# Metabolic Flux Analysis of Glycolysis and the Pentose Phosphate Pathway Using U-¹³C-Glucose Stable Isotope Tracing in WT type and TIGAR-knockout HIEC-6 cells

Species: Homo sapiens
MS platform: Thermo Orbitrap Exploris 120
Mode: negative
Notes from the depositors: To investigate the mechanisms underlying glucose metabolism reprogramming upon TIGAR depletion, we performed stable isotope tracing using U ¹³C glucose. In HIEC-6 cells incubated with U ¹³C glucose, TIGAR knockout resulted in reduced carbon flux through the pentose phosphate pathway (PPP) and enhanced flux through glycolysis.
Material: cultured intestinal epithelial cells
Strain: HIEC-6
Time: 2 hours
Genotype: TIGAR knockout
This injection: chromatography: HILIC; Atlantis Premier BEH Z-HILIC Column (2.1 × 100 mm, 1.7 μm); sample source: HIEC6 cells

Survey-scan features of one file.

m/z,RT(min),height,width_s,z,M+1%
92.9280,3.98,3.5e5,2,-,-
190.9860,3.98,3.0e5,2,-,-
94.9251,3.99,2.2e5,3,-,-
160.9355,3.99,7.7e5,2,-,-
119.9470,3.99,2.4e5,3,-,-
117.9287,4.00,1.2e6,1,-,-
114.9341,4.00,6.3e5,5,-,-
146.9660,4.00,2.6e5,2,-,-
154.9474,4.00,2.5e5,1,-,-
82.9541,4.00,2.2e5,1,-,-
112.9225,4.00,2.2e5,3,-,-
134.0472,4.00,1.7e5,2,-,-
128.0354,4.00,8.7e5,1,-,-
143.9914,4.00,4.9e5,1,-,-
130.0874,4.00,4.6e5,4,-,-
168.9893,4.00,3.8e5,1,-,-
85.0043,4.00,3.7e5,5,-,-
649.0093,4.01,1.6e6,2,-,-
567.0064,4.01,1.5e6,1,-,-
403.0000,4.01,4.2e5,1,-,-
345.0155,4.01,4.0e5,1,-,-
731.0123,4.01,1.5e6,1,-,-
563.9861,4.01,1.5e6,3,-,-
127.0013,4.01,1.4e6,7,-,-
562.9880,4.01,1.2e6,2,-,-
398.9820,4.01,9.4e5,5,-,-
644.9911,4.01,8.3e5,1,-,-
485.0035,4.01,7.1e5,1,-,-
727.9922,4.01,6.6e5,3,-,-
509.0217,4.01,6.4e5,1,-,-
482.9797,4.01,4.7e5,2,-,-
141.0122,4.02,1.7e6,2,-,-
364.9788,4.02,1.4e6,5,-,-
537.0168,4.02,1.4e6,9,-,-
373.0104,4.02,1.4e6,3,-,-
79.5606,4.02,1.3e6,1,-,-
937.0033,4.02,1.0e6,4,-,-
76.2560,4.02,6.6e5,1,-,-
783.0261,4.02,5.9e5,1,-,-
118.9695,4.02,1.8e6,4,-,-
692.9912,4.02,1.4e6,3,-,-
141.0347,4.02,5.9e5,1,-,-
158.2597,4.02,5.5e5,2,-,-
920.5473,4.02,1.8e6,5,-,-
610.9880,4.02,1.6e6,3,-,-
446.9817,4.02,1.5e6,2,-,-
390.0337,4.02,1.2e6,11,-,-
1043.5521,4.02,1.1e6,1,-,-
990.0255,4.02,8.0e5,2,-,-
855.0003,4.03,1.4e6,5,-,-
76.2561,4.03,7.9e5,3,-,-
96.7570,4.03,8.2e5,4,-,-
774.9942,4.03,7.8e5,2,-,-
939.0009,4.03,6.4e5,2,-,-
97.7838,4.03,6.0e5,3,-,-
269.8171,4.04,5.0e5,2,-,-
619.0195,4.04,1.4e6,8,-,-
691.9973,4.04,1.0e6,2,-,-
178.7610,4.04,5.8e5,5,-,-
800.0492,4.05,1.3e6,4,-,-
200.9727,4.05,6.6e5,5,-,-
701.0226,4.05,1.5e6,8,-,-
1014.0288,4.05,1.5e6,2,-,-
106.7838,4.05,1.5e6,3,-,-
288.0136,4.05,1.2e6,3,-,-
552.0502,4.05,7.6e5,2,-,-
862.0344,4.06,1.3e6,2,-,-
882.0524,4.06,1.2e6,5,-,-
607.0868,4.06,1.0e6,3,-,-
158.2599,4.06,6.1e5,7,-,-
964.0557,4.06,5.9e5,3,-,-
662.0613,4.06,1.7e6,2,-,-
472.0370,4.06,1.5e6,4,-,-
170.0435,4.06,1.3e6,3,-,-
334.0498,4.06,1.3e6,2,-,-
416.0526,4.06,1.2e6,4,-,-
455.0135,4.06,1.2e6,7,-,-
117.2581,4.06,6.0e5,13,-,-
498.0556,4.07,1.3e6,1,-,-
921.0494,4.07,7.8e5,5,-,-
137.7590,4.07,7.4e5,9,-,-
96.7570,4.07,6.9e5,2,-,-
580.0587,4.07,1.4e6,2,-,-
88.0404,4.07,1.4e6,2,-,-
291.0074,4.07,1.3e6,11,-,-
607.0810,4.07,9.8e5,3,-,-
822.0065,4.08,6.7e5,3,-,-
469.0069,4.08,1.6e6,12,-,-
106.7838,4.08,1.2e6,7,-,-
76.2559,4.08,6.0e5,2,-,-
482.9866,4.09,1.0e6,4,-,-
88.6722,4.09,8.7e5,11,-,-
715.0787,4.09,1.2e6,4,-,-
740.0028,4.09,7.8e5,16,-,-
469.0108,4.10,1.6e6,4,-,-
1043.5515,4.10,1.2e6,7,-,-
891.0251,4.10,1.1e6,2,-,-
124.0016,4.10,7.4e5,12,-,-
203.0741,4.10,1.6e6,3,-,-
973.0277,4.12,1.8e6,4,-,-
